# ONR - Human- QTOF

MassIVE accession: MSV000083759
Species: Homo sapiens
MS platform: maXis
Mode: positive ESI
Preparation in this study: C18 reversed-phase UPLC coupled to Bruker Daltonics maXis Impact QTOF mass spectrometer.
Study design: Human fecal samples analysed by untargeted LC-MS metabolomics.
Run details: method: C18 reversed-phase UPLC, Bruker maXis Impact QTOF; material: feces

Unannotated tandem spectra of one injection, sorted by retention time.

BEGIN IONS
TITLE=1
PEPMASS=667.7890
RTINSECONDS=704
123.041 3
129.987 2
183.059 2
193.085 2
209.077 3
226.948 2
235.137 2
237.114 2
311.300 3
421.232 2
648.108 2
664.465 2
665.351 2
665.490 2
665.574 2
667.789 100
END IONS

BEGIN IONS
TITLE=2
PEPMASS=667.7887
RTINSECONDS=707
117.092 1
123.042 2
175.038 1
193.083 1
223.094 1
311.148 1
311.297 2
389.253 1
409.271 1
409.771 1
438.291 1
438.792 1
487.332 1
621.412 1
665.331 1
665.394 1
665.553 1
667.790 100
END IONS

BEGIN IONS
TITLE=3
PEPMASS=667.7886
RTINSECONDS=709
162.999 1
181.083 1
223.093 1
237.105 1
253.103 1
253.137 1
267.124 1
295.153 1
311.296 2
329.161 1
331.212 1
335.136 1
349.195 1
438.284 1
664.458 1
665.450 1
665.571 2
667.790 100
END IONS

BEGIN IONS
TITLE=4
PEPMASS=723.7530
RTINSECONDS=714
551.336 2
607.396 3
608.394 2
663.455 3
667.799 2
685.438 100
686.444 29
687.446 7
723.752 25
END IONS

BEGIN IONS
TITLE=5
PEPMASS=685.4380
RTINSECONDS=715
667.790 1
685.438 100
END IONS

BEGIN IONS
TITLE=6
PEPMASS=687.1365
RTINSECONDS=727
181.083 1
559.526 2
667.453 1
684.445 1
685.371 2
685.438 53
685.617 1
687.137 100
END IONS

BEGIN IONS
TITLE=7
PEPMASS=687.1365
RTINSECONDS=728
132.987 1
193.080 1
223.093 1
467.302 1
559.514 1
560.518 1
619.409 1
684.436 1
685.345 1
685.438 37
685.538 1
687.136 100
END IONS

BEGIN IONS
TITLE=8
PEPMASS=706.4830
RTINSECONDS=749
123.043 1
132.990 1
296.157 1
704.490 1
706.483 100
END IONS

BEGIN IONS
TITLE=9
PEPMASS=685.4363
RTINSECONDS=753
137.057 9
158.965 6
162.998 5
195.098 6
209.074 9
211.093 7
255.125 8
293.139 5
359.215 5
435.230 5
683.437 15
683.639 10
685.437 100
END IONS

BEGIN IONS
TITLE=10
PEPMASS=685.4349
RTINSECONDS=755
123.038 5
165.055 7
223.093 6
226.949 11
237.108 6
249.109 7
267.118 6
283.116 5
318.175 5
325.140 5
683.338 7
683.440 17
683.602 6
685.438 100
END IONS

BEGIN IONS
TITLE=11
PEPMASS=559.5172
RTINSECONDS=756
123.041 12
193.080 6
195.099 6
197.074 10
207.097 5
209.077 7
226.949 6
249.182 5
251.131 5
255.122 6
279.156 5
341.159 5
557.422 8
557.489 8
559.518 100
END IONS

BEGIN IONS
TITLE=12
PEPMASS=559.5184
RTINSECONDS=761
123.041 9
137.057 11
158.962 7
163.080 6
182.087 8
211.092 5
226.948 8
281.142 7
295.149 6
309.160 6
557.374 6
557.447 7
557.496 10
559.517 100
END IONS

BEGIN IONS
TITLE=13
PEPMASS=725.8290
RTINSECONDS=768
90.977 2
123.040 2
163.071 2
226.950 2
237.109 2
279.152 2
311.138 2
679.454 2
685.435 21
686.445 10
706.153 4
706.479 3
723.278 2
723.500 54
723.750 80
724.001 75
724.249 49
725.829 100
END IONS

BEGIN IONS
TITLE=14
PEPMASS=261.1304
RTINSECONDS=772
129.069 4
259.114 9
261.129 100
END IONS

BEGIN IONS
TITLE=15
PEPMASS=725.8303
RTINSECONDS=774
197.077 1
223.093 1
237.112 1
255.119 2
685.437 9
686.438 4
687.444 1
723.085 2
723.388 2
723.442 1
723.499 29
723.749 39
723.823 2
723.929 2
724.001 35
724.074 2
724.254 29
725.829 100
END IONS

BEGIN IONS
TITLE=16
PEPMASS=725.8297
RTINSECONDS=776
175.036 1
209.076 1
505.333 1
685.438 12
686.432 4
723.277 1
723.499 26
723.752 39
723.870 1
724.001 38
724.099 1
724.164 2
724.250 21
725.830 100
END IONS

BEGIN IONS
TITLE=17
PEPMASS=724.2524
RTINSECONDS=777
123.043 6
137.057 5
139.070 5
173.155 5
251.123 5
309.123 5
339.139 5
349.170 5
365.150 5
496.327 7
685.433 48
686.441 17
687.436 7
721.147 7
721.477 9
722.481 7
724.250 100
END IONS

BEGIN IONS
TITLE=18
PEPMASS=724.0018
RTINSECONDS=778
137.058 4
158.964 3
173.153 3
183.069 3
226.951 4
231.193 5
371.243 3
467.307 3
496.325 3
685.440 26
686.448 7
720.831 4
721.477 6
724.001 100
END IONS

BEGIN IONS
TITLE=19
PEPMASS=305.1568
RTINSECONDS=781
239.128 5
303.145 17
305.155 100
END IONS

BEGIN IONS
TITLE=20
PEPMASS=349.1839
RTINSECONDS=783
289.140 8
291.154 5
293.136 7
347.171 24
349.185 100
END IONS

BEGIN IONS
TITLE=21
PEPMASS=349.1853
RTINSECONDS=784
209.077 6
233.119 4
289.138 5
293.140 7
347.165 27
349.182 100
END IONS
